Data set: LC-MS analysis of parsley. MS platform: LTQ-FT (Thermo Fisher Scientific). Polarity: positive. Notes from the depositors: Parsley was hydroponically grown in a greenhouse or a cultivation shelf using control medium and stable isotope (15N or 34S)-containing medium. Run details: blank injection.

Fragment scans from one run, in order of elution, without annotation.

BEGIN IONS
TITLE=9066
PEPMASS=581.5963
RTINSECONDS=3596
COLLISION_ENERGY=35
176.045 23
251.812 65
271.011 20
325.225 26
405.158 19
409.384 22
437.986 87
454.491 22
479.329 21
493.339 23
523.447 28
535.231 83
539.378 23
543.333 64
545.245 35
562.345 25
563.326 100
565.774 35
END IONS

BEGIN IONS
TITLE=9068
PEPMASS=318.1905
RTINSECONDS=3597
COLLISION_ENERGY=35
98.989 5
142.878 5
156.948 6
168.806 9
183.113 12
225.180 7
241.162 4
254.988 5
259.065 4
272.822 8
277.114 5
283.077 21
290.165 4
300.149 33
301.039 100
END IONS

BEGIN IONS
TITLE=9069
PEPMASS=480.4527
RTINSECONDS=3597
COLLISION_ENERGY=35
199.210 24
212.084 32
251.312 22
387.374 32
393.321 29
416.801 34
422.123 25
423.126 21
430.770 27
434.377 85
437.893 40
439.132 64
444.863 46
450.340 63
454.809 28
460.772 54
462.657 76
463.406 100
END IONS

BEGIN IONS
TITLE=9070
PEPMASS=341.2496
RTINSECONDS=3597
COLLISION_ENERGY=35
247.259 6
305.272 5
323.244 100
END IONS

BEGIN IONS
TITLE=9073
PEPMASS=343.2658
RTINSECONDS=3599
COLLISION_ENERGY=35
325.193 100
END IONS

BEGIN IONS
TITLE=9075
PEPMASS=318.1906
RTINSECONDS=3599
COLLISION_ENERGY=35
155.122 5
156.989 9
240.963 6
268.946 5
272.069 6
273.161 6
282.990 26
286.887 5
300.088 26
301.003 100
END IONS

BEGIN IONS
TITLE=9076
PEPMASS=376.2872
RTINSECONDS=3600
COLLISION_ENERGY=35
141.021 5
156.947 7
177.127 9
178.957 7
182.798 7
242.931 11
269.165 5
277.330 9
293.039 6
313.119 19
323.361 16
324.032 11
327.147 6
330.320 6
340.006 11
341.299 38
358.183 100
359.111 62
END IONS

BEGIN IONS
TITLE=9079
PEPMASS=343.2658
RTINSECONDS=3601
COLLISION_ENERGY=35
325.229 100
END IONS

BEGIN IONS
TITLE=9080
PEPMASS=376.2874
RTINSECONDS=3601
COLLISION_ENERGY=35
156.801 19
168.929 33
199.135 15
231.043 28
243.157 20
277.190 22
285.898 21
313.191 43
317.069 19
323.136 35
330.860 20
334.363 31
335.022 30
340.397 100
341.210 74
344.734 18
357.692 52
359.402 61
END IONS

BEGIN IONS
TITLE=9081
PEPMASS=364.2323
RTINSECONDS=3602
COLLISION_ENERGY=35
118.947 8
170.959 8
181.169 6
275.167 13
281.245 5
286.726 14
289.190 7
297.298 7
300.954 13
305.137 9
318.263 6
319.892 18
322.804 10
328.844 16
336.917 6
346.091 100
346.808 39
348.414 18
END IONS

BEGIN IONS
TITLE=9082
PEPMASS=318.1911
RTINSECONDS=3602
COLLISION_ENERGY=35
109.032 5
155.177 5
157.037 6
183.117 6
243.114 5
254.843 8
267.067 5
283.119 13
300.225 28
300.963 100
END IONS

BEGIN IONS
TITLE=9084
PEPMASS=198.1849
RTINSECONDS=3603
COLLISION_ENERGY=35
68.934 56
70.899 18
72.052 22
78.988 28
81.072 46
83.037 100
86.010 21
92.891 44
95.018 50
97.031 98
100.052 32
106.964 53
111.077 38
113.955 34
121.051 45
124.998 18
128.120 28
180.081 27
END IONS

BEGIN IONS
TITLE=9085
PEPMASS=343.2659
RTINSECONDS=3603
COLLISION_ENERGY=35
325.184 100
END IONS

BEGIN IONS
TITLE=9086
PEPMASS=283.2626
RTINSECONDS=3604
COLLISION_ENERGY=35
94.931 14
108.992 14
120.969 9
123.104 11
135.040 18
137.020 5
149.100 13
151.135 8
163.139 7
164.991 9
191.179 7
209.044 6
237.116 7
241.164 6
247.236 29
255.276 7
265.162 100
266.885 9
END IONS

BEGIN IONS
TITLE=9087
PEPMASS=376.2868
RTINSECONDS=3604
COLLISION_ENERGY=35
124.855 11
159.114 8
168.905 26
171.191 11
181.175 11
247.159 9
271.098 9
275.315 9
312.834 14
327.116 40
330.815 29
333.351 11
340.195 17
341.284 29
344.377 14
348.289 8
358.370 92
359.241 100
END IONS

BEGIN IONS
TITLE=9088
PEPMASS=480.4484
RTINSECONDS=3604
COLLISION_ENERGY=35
153.923 9
166.939 13
278.979 9
288.155 11
363.995 9
381.430 17
411.692 7
422.021 13
423.260 39
431.689 10
436.387 11
439.395 9
444.263 18
446.528 7
453.939 8
460.340 10
462.154 62
463.262 100
END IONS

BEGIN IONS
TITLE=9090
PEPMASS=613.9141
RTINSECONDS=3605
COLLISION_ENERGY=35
265.214 48
267.903 39
311.136 71
312.022 52
314.024 100
323.922 73
344.939 54
353.136 64
434.799 42
439.316 85
481.410 46
523.240 42
525.205 76
550.515 92
552.157 60
572.688 51
595.076 46
597.585 42
END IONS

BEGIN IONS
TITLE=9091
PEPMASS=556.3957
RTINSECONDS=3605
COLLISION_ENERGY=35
355.327 8
369.286 100
END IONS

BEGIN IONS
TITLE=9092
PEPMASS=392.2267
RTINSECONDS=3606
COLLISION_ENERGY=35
149.071 100
150.031 34
166.875 21
167.918 7
255.886 5
256.943 6
260.886 6
261.765 15
278.919 9
279.862 16
291.288 4
301.079 4
303.122 5
343.313 11
350.661 5
374.295 35
375.294 6
382.783 7
END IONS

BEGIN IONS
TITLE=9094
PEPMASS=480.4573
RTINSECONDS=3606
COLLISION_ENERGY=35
149.000 10
168.991 21
236.801 9
249.228 14
322.151 27
346.178 15
421.177 35
422.318 29
423.202 37
426.673 22
439.169 11
444.259 35
445.086 21
451.364 9
453.394 19
457.822 13
462.287 100
463.129 13
END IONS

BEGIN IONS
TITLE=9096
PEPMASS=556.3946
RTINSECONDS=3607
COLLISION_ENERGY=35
355.303 4
369.227 100
383.979 6
493.333 4
538.167 10
END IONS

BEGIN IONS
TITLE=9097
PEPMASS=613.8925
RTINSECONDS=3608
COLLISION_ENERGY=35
258.081 68
268.938 44
295.306 42
309.011 35
331.751 100
351.421 79
372.109 32
382.413 61
394.303 31
411.264 81
441.479 31
457.404 65
472.899 32
525.735 51
555.309 62
562.281 46
577.858 66
596.171 100
END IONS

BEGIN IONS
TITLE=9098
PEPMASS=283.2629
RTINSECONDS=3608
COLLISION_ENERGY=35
95.100 17
106.925 4
109.062 8
123.003 7
135.073 11
149.030 13
177.129 4
185.036 6
191.195 5
195.244 5
209.111 4
222.927 7
241.195 5
241.938 8
247.200 34
265.298 100
266.987 5
END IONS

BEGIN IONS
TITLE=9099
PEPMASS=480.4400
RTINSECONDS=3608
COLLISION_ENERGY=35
194.152 10
195.227 15
242.117 10
294.263 16
311.367 10
333.307 10
383.776 9
387.390 13
403.247 13
421.511 14
423.329 34
433.278 13
437.161 13
441.375 25
452.846 13
462.435 100
463.452 42
471.259 15
END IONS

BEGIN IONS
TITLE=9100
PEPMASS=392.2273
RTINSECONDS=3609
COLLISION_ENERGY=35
149.008 100
149.933 41
166.969 18
193.176 6
260.945 13
261.792 7
278.998 10
279.895 25
342.986 6
345.953 6
374.262 25
375.309 18
END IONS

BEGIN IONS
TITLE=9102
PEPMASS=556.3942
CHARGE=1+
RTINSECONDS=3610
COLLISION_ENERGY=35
369.246 100
514.738 4
538.258 5
END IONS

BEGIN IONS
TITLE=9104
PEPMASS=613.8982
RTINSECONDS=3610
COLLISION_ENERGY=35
283.297 17
305.224 28
308.861 33
310.287 23
355.103 23
382.284 48
441.263 70
481.221 38
514.920 23
534.187 33
535.135 47
567.143 46
568.532 17
572.317 37
592.375 25
593.235 24
595.374 100
605.377 52
END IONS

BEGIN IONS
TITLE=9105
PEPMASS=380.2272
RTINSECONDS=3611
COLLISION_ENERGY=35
274.276 7
278.144 7
285.870 7
294.000 6
306.343 5
314.860 5
320.094 5
321.231 7
322.235 16
334.078 9
335.276 11
335.897 9
337.971 9
338.963 13
343.301 6
344.234 30
362.284 100
363.169 27
END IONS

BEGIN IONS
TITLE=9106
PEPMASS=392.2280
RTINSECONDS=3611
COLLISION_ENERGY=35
148.945 100
149.963 31
166.884 30
168.080 7
222.017 4
251.182 5
259.091 5
262.071 6
278.731 11
279.877 26
315.309 5
328.990 6
343.317 9
357.282 4
374.267 25
375.121 25
END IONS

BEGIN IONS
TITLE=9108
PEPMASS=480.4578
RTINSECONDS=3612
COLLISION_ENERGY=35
273.106 15
274.270 14
309.125 16
331.202 14
350.161 13
352.339 10
370.252 12
382.917 13
388.958 11
421.337 10
422.274 24
423.156 41
427.261 34
436.298 22
439.892 25
462.553 100
463.279 69
471.193 27
END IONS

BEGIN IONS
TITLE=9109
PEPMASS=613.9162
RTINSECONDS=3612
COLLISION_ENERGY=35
235.855 98
269.825 53
284.072 56
331.370 85
367.293 53
423.049 55
425.312 57
426.409 75
441.364 51
481.208 60
482.420 71
496.936 61
541.476 57
543.258 85
550.889 100
555.307 57
578.524 66
595.669 58
END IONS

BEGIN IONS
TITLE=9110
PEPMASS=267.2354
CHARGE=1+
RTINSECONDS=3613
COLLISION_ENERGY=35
81.010 7
94.894 6
108.865 6
123.032 14
149.052 12
155.065 9
169.136 12
179.086 13
207.206 7
209.033 24
211.064 14
221.095 12
225.271 14
231.220 17
239.099 8
249.100 100
250.055 11
251.118 15
END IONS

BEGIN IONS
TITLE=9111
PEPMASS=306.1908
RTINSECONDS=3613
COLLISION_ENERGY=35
97.087 16
99.008 6
112.920 36
114.994 7
164.921 12
169.018 11
176.054 7
214.154 8
214.958 9
235.133 9
246.172 6
248.022 7
259.918 12
265.030 32
271.297 19
283.090 6
288.178 66
289.136 100
END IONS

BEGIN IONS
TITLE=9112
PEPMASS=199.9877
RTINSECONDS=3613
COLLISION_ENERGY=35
158.860 100
182.010 8
183.066 10
END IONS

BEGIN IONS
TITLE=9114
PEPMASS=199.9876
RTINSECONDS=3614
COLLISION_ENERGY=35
158.864 100
182.999 8
END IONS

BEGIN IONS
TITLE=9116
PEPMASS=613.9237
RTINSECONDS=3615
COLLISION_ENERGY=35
287.050 36
307.176 54
337.008 35
353.285 100
367.045 74
397.067 46
423.448 41
426.165 38
427.361 39
482.330 34
518.509 52
529.723 47
530.440 31
538.354 35
553.335 65
556.712 39
579.304 62
596.523 51
END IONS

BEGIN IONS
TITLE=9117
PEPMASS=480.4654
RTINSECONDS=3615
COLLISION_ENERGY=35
217.198 19
218.002 25
288.940 20
313.207 18
348.216 21
380.125 19
406.985 23
417.228 21
420.236 23
423.377 19
426.427 20
434.228 24
445.008 19
448.755 36
461.814 100
462.498 66
463.419 34
470.961 31
END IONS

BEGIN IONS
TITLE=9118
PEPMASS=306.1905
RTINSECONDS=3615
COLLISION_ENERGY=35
97.028 14
111.033 14
112.877 7
128.948 7
152.895 5
169.052 8
223.066 5
257.254 9
260.176 6
261.094 6
264.997 34
270.225 17
270.998 16
278.117 7
282.850 10
288.334 100
289.222 35
296.836 15
END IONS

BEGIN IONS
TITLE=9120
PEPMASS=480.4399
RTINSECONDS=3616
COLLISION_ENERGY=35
174.978 27
180.156 13
183.197 67
249.173 13
282.816 13
337.080 13
356.749 13
359.980 18
381.183 41
397.222 14
407.384 19
415.303 32
434.320 19
439.269 42
445.032 22
449.119 30
462.316 100
463.289 68
END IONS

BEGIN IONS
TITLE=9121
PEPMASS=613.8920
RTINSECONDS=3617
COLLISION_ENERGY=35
251.983 51
267.208 27
307.203 24
311.307 24
320.908 44
352.073 34
357.130 23
365.074 22
413.149 27
418.184 23
498.918 22
525.450 30
539.691 48
555.071 100
557.246 27
572.832 23
576.728 26
595.260 62
END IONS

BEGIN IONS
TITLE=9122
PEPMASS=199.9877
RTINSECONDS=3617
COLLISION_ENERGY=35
158.914 100
182.236 5
183.102 5
END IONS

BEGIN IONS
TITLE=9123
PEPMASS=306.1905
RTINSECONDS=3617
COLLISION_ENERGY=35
97.075 13
112.983 13
139.040 13
141.052 9
169.027 14
190.129 6
257.252 5
260.076 9
265.065 50
270.209 7
271.054 35
276.128 11
278.878 6
283.081 11
288.168 71
288.988 100
296.900 31
297.750 6
END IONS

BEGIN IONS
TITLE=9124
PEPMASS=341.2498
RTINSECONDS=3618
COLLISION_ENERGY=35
323.279 100
END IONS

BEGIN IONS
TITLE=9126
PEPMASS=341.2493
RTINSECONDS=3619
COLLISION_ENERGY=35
247.166 4
323.282 100
END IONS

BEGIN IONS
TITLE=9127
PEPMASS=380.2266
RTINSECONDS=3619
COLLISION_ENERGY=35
126.146 4
126.987 6
236.018 13
238.200 5
242.136 10
243.279 6
260.135 15
290.868 5
292.113 7
294.301 6
320.322 16
322.338 5
334.348 9
339.165 19
346.307 6
362.269 100
363.339 9
364.044 9
END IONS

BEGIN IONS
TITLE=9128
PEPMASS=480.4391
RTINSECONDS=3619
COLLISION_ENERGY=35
175.125 25
252.157 20
283.318 20
308.967 25
337.414 19
381.048 35
393.425 39
420.222 29
421.113 21
423.200 58
433.871 20
436.665 34
438.843 23
443.494 43
444.253 29
445.475 21
462.478 100
463.323 59
END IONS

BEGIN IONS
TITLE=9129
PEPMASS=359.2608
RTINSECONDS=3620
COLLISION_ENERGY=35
169.059 5
245.154 4
286.737 5
323.212 16
341.209 100
342.171 5
END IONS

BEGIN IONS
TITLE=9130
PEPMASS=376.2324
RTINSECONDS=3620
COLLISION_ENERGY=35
149.131 17
223.138 16
227.091 13
246.127 17
270.958 17
292.985 16
301.353 21
309.090 11
313.163 24
319.142 33
327.402 56
331.096 29
333.102 30
334.919 24
345.280 13
347.938 14
358.231 100
358.846 87
END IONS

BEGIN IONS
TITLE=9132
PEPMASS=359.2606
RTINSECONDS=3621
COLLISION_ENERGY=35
191.013 5
209.065 4
213.206 5
251.293 11
269.332 4
271.284 5
295.251 6
299.375 5
313.278 4
341.216 100
END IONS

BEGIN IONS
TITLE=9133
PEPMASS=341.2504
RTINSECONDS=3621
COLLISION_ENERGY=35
120.988 5
247.265 4
295.286 5
323.208 100
END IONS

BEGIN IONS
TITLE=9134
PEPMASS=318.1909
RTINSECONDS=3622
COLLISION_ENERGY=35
96.959 7
108.983 5
115.042 6
154.923 4
169.001 10
171.996 6
182.925 5
184.848 4
225.124 5
240.949 8
242.953 12
254.865 8
272.075 4
273.128 6
283.089 22
290.126 11
299.782 28
301.107 100
END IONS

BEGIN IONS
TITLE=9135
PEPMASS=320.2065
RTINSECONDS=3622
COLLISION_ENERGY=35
96.926 11
99.062 11
123.085 18
139.032 22
143.073 24
156.824 19
185.034 20
195.135 35
227.042 16
235.082 12
242.936 13
257.103 23
274.230 14
275.289 19
278.906 16
284.848 36
302.153 87
303.061 100
END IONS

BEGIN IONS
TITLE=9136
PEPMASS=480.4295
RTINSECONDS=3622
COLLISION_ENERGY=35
150.883 10
165.050 28
177.983 18
252.305 8
310.931 19
330.112 8
376.400 11
377.279 10
392.243 28
413.510 20
418.274 8
418.953 20
421.299 17
443.661 16
445.103 36
457.825 9
462.217 100
463.088 90
END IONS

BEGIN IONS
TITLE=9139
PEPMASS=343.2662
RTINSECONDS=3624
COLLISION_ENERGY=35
325.244 100
END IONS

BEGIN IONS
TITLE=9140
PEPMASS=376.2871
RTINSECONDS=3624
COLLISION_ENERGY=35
113.008 10
192.946 14
292.187 15
293.110 39
295.164 18
300.941 15
306.252 13
313.324 16
323.322 15
327.134 24
330.139 24
334.770 26
340.683 75
341.386 20
344.073 12
347.877 15
358.185 100
359.149 57
END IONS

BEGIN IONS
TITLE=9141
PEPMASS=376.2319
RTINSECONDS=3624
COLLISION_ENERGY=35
157.027 21
209.048 10
264.852 10
267.211 11
288.170 21
298.102 8
313.163 46
319.066 9
327.224 11
335.031 18
340.299 42
341.263 71
345.015 11
347.421 10
352.660 11
358.164 100
359.028 78
361.194 9
END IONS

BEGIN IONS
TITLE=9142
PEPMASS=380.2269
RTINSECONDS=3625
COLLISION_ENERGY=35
122.885 6
132.104 5
136.917 5
145.131 5
149.040 4
208.114 8
210.014 9
286.260 9
292.266 13
334.137 5
336.183 7
345.165 15
362.218 100
363.415 35
374.971 6
END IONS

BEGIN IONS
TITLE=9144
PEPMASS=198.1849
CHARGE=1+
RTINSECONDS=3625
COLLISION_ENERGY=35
68.977 40
70.941 13
71.933 14
78.892 22
80.907 52
82.929 100
92.906 50
94.926 48
96.960 94
100.042 31
107.101 42
111.095 36
114.060 34
121.075 50
125.062 18
128.017 31
156.103 16
180.067 33
END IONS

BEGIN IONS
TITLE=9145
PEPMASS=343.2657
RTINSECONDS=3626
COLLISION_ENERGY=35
307.178 4
325.188 100
END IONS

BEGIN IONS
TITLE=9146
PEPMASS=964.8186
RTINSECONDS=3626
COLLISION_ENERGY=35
580.409 100
727.898 62
869.471 30
921.967 75
939.421 54
END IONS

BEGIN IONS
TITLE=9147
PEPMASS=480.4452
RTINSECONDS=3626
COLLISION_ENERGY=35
169.029 56
214.055 25
253.267 41
271.062 73
349.342 28
351.258 22
387.860 44
406.403 27
422.330 26
425.290 24
434.168 98
435.229 34
444.375 100
445.409 24
449.134 29
449.779 28
452.369 55
460.677 37
END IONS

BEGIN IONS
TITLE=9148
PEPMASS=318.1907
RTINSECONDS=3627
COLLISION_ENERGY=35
96.999 6
98.984 5
136.957 5
154.988 7
156.825 8
167.120 4
181.122 6
211.159 4
241.197 4
251.143 6
254.912 11
262.156 7
269.002 4
272.133 6
273.139 7
282.987 29
300.094 43
300.942 100
END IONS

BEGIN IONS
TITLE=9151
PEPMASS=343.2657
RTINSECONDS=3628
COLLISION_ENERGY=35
325.192 100
END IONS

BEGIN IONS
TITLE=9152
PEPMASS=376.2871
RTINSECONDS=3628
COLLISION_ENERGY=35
169.042 17
224.892 24
230.936 16
233.256 17
237.058 16
280.771 19
284.966 43
298.940 38
309.305 19
318.193 27
327.151 80
334.703 46
341.112 89
345.219 18
352.065 26
352.748 17
359.341 100
366.239 19
END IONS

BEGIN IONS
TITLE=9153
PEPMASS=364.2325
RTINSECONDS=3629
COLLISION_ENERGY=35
113.048 6
123.016 8
151.171 6
152.129 7
210.177 9
215.243 5
231.003 7
264.953 5
288.170 6
306.287 5
307.065 4
308.354 5
320.377 4
328.815 6
331.663 5
345.237 6
346.377 100
347.253 6
END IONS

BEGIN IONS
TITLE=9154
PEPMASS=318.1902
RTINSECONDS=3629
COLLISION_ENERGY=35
96.988 6
100.909 4
109.001 8
113.053 5
123.033 8
137.021 5
147.036 5
156.825 14
169.008 5
171.044 8
241.088 7
254.867 12
269.171 6
273.078 7
282.891 23
287.039 9
300.225 48
301.090 100
END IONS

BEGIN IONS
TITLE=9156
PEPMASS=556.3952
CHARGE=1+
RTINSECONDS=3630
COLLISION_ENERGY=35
170.987 6
323.126 5
341.245 59
369.343 100
514.994 6
538.079 13
END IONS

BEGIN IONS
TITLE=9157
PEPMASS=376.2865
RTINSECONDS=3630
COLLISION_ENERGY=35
193.198 27
195.250 15
215.057 24
282.895 35
286.208 23
289.291 15
293.134 27
295.263 18
298.893 27
307.198 15
319.142 28
327.406 14
331.014 20
332.655 21
334.407 52
341.269 100
348.008 24
359.183 58
END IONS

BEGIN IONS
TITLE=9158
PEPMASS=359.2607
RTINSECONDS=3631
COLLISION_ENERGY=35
271.157 6
299.239 5
323.299 31
341.184 100
342.135 12
END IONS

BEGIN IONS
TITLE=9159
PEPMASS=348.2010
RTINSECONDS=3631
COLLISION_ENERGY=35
110.925 9
112.900 19
115.029 10
122.941 11
160.966 11
183.092 15
232.076 18
254.050 11
271.171 9
285.225 18
289.235 13
299.195 36
302.116 11
304.230 26
313.163 29
317.257 9
330.234 95
331.146 100
END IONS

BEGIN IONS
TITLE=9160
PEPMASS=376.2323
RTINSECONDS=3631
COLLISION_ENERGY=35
155.141 33
160.987 15
177.105 26
199.035 20
244.902 22
279.032 19
281.184 18
295.153 19
296.312 18
298.882 22
313.073 66
317.206 30
327.186 33
330.194 43
334.687 100
340.720 64
341.349 37
359.393 20
END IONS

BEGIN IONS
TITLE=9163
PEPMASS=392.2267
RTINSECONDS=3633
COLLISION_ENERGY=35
123.000 9
149.015 100
150.015 47
167.085 22
168.010 12
211.096 5
278.934 12
279.911 34
351.087 5
356.259 4
357.013 7
358.154 4
374.206 23
374.998 13
END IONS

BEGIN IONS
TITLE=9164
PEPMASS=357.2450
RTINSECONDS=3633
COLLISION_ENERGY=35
283.153 5
315.906 6
321.018 7
321.817 5
339.263 100
END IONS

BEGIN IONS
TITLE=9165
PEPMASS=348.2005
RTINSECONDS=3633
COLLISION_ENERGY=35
122.967 6
135.047 9
140.932 8
155.162 10
169.084 14
185.075 7
188.902 6
200.794 5
236.252 5
285.095 10
293.794 5
298.974 6
302.343 20
306.285 11
312.047 9
312.941 27
330.324 100
331.178 48
END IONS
